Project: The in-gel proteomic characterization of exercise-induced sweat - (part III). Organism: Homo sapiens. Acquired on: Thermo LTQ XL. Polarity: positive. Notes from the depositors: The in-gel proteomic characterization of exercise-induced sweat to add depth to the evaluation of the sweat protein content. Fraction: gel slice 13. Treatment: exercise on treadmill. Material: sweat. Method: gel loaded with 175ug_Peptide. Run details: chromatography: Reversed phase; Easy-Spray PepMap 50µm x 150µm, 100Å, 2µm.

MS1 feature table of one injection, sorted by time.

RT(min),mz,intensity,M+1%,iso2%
18.40,571.249,1.0e4,-,-
18.40,657.261,8.3e3,-,-
18.40,638.255,7.0e3,-,-
18.40,582.211,6.6e3,-,-
18.40,689.199,5.4e3,-,-
18.40,841.199,4.8e3,-,-
18.48,478.264,1.2e4,-,-
18.48,835.183,1.0e4,-,-
18.48,515.311,9.7e3,-,-
18.48,499.262,9.4e3,-,-
18.48,568.242,7.9e3,-,-
18.48,809.262,7.2e3,-,-
18.48,368.193,5.3e3,-,-
18.48,380.227,4.4e3,-,-
18.48,361.026,4.4e3,-,-
18.55,803.245,1.1e4,-,-
18.55,635.278,7.5e3,-,-
18.55,763.183,6.1e3,-,-
18.55,606.216,5.4e3,-,-
18.55,705.213,5.2e3,-,-
18.55,628.786,5.0e3,-,-
18.70,695.269,1.3e4,-,-
18.70,356.070,9.4e3,-,-
18.70,613.251,8.1e3,-,-
18.70,493.245,7.5e3,-,-
18.70,819.210,7.2e3,-,-
18.70,422.208,7.0e3,-,-
18.70,479.256,5.9e3,-,-
18.70,579.301,5.5e3,-,-
18.70,675.263,5.3e3,-,-
18.70,421.224,5.2e3,-,-
18.70,362.853,3.6e3,-,-
18.85,575.259,1.4e4,-,-
18.85,539.288,1.3e4,-,-
18.85,385.220,1.1e4,-,-
18.85,616.273,9.4e3,-,-
18.85,561.270,7.6e3,-,-
18.85,607.223,7.4e3,-,-
18.85,515.315,6.5e3,-,-
18.85,682.235,6.0e3,-,-
18.85,642.192,4.5e3,-,-
18.85,847.391,4.4e3,-,-
18.85,561.301,4.4e3,-,-
18.85,664.229,3.4e3,-,-
18.95,438.250,1.2e4,-,-
18.95,690.256,9.2e3,-,-
18.95,515.348,8.8e3,-,-
18.95,653.281,7.9e3,-,-
18.95,939.221,6.8e3,-,-
18.95,564.247,6.1e3,-,-
18.95,597.256,5.4e3,-,-
18.95,589.254,4.9e3,-,-
18.95,637.256,4.9e3,-,-
18.95,606.230,4.8e3,-,-
19.09,498.303,7.5e3,-,-
19.09,773.252,7.3e3,-,-
19.09,651.245,6.6e3,-,-
19.09,495.290,4.1e3,-,-
19.09,518.339,3.9e3,-,-
19.09,573.245,3.7e3,-,-
19.09,416.036,3.7e3,-,-
19.24,767.274,7.6e3,-,-
19.24,645.331,5.5e3,-,-
19.24,515.366,3.9e3,-,-
19.38,531.350,7.6e3,-,-
19.38,886.500,5.4e3,-,-
19.38,520.304,3.8e3,-,-
19.38,694.246,3.2e3,-,-
19.53,623.349,9.7e3,-,-
19.53,1521.838,3.2e3,-,-
19.68,1122.628,1.4e4,-,-
19.68,351.178,4.2e3,-,-
19.88,1158.561,3.6e3,-,-
19.88,553.332,2.2e3,-,-
20.00,537.301,5.4e3,-,-
20.08,730.308,3.5e3,-,-
20.08,489.057,3.2e3,-,-
20.08,509.875,2.5e3,-,-
20.12,400.985,4.4e3,-,-
20.22,1015.484,6.5e3,46,-
20.22,1086.521,6.0e3,-,-
20.22,360.029,5.4e3,-,-
20.22,1228.595,4.0e3,-,-
20.39,564.768,7.0e3,-,-
20.39,431.086,2.4e3,-,-
20.39,502.324,1.9e3,-,-
20.39,364.937,1.9e3,-,-
20.55,1129.533,9.2e3,-,-
20.55,496.288,7.5e3,-,-
20.55,418.996,7.0e3,-,-
20.55,1087.523,3.9e3,-,-
20.70,873.409,8.9e3,-,-
20.70,757.385,8.6e3,-,-
20.70,430.089,4.2e3,-,-
20.70,689.347,3.3e3,-,-
20.70,389.240,2.3e3,-,-
20.85,944.446,8.1e3,54,-
20.85,787.408,7.7e3,-,-
20.85,720.352,5.7e3,-,-
20.85,371.102,4.0e3,-,-
20.85,360.915,2.9e3,-,-
21.00,802.371,1.3e4,42,-
21.00,714.335,5.1e3,-,-
21.00,524.283,2.6e3,-,-
21.15,1286.708,9.7e3,-,-
21.15,748.313,3.3e3,-,-
21.15,676.292,3.0e3,-,-
21.30,732.337,4.7e3,-,-
21.30,700.346,3.3e3,-,-
21.44,874.411,4.4e3,-,-
21.44,393.298,3.3e3,-,-
21.44,533.089,2.8e3,-,-
21.59,957.430,3.5e3,-,-
21.74,429.089,1.1e4,-,-
21.74,677.275,3.4e3,-,-
21.88,731.334,1.4e4,-,-
22.03,605.254,3.7e3,-,-
22.18,590.263,6.4e3,-,-
22.18,772.397,3.6e3,-,-
22.32,547.058,3.9e3,-,-
22.47,610.795,1.2e4,-,-
22.47,524.952,1.0e4,-,-
22.47,673.280,8.1e3,-,-
22.47,350.009,4.8e3,-,-
22.61,590.076,7.7e3,-,-
22.61,638.315,6.4e3,-,-
22.61,443.072,5.7e3,-,-
22.61,616.907,4.9e3,-,-
22.76,741.389,1.1e4,-,-
22.76,744.318,1.0e4,-,-
22.76,498.954,8.0e3,-,-
22.76,449.972,7.8e3,-,-
22.76,886.393,7.5e3,-,-
22.76,523.787,7.3e3,-,-
22.76,504.946,6.3e3,-,-
22.76,555.908,5.8e3,-,-
22.90,447.185,1.1e4,-,-
22.90,379.906,1.1e4,-,-
22.90,829.076,9.6e3,-,-
22.90,646.923,8.8e3,-,-
22.90,556.916,7.7e3,-,-
22.90,586.948,7.1e3,-,-
22.90,529.078,6.9e3,-,-
22.90,580.932,5.8e3,-,-
23.05,480.988,1.3e4,-,-
23.05,395.878,1.2e4,-,-
23.05,616.963,1.1e4,-,-
23.05,466.938,1.0e4,-,-
23.05,596.957,9.1e3,-,-
23.05,610.893,8.3e3,-,-
23.05,465.085,7.2e3,-,-
23.05,393.059,5.7e3,-,-
23.19,553.911,1.3e4,-,-
23.19,533.905,1.3e4,-,-
23.19,497.105,1.1e4,-,-
23.19,503.974,1.0e4,-,-
23.19,533.926,8.0e3,-,-
23.19,684.877,7.3e3,-,-
23.19,363.978,5.6e3,-,-
23.19,537.202,4.8e3,-,-
23.33,954.985,1.2e4,-,-
23.33,547.894,1.1e4,-,-
23.33,614.026,1.0e4,-,-
23.33,483.006,8.6e3,-,-
23.33,740.111,8.3e3,-,-
23.33,793.125,8.0e3,-,-
23.48,562.990,1.4e4,-,-
23.48,578.952,1.4e4,-,-
23.48,536.009,1.4e4,-,-
23.48,945.005,1.3e4,-,-
23.48,518.961,1.3e4,-,-
23.48,538.894,1.2e4,-,-
23.48,881.083,1.2e4,-,-
23.48,956.061,1.1e4,-,-
23.48,594.929,1.1e4,-,-
23.48,632.935,1.1e4,-,-
23.48,990.963,1.1e4,-,-
23.48,514.997,1.1e4,-,-
23.48,518.000,1.0e4,-,-
23.48,518.979,1.0e4,-,-
23.48,1339.081,1.0e4,-,-
23.48,579.961,9.9e3,-,-
23.48,604.975,9.4e3,-,-
23.48,632.954,9.1e3,-,-
23.48,938.953,7.7e3,-,-
23.63,907.010,1.4e4,-,-
23.63,951.981,1.3e4,-,-
23.63,486.992,1.2e4,-,-
23.63,479.005,1.2e4,-,-
23.63,491.101,1.1e4,-,-
23.63,522.951,1.0e4,-,-
23.63,584.970,8.3e3,-,-
23.63,905.122,7.3e3,-,-
23.63,1006.927,6.8e3,-,-
23.77,563.867,1.4e4,-,-
23.77,940.973,1.3e4,-,-
23.77,1053.006,1.3e4,-,-
23.77,580.095,1.2e4,-,-
23.77,693.086,1.2e4,-,-
23.77,482.964,1.1e4,-,-
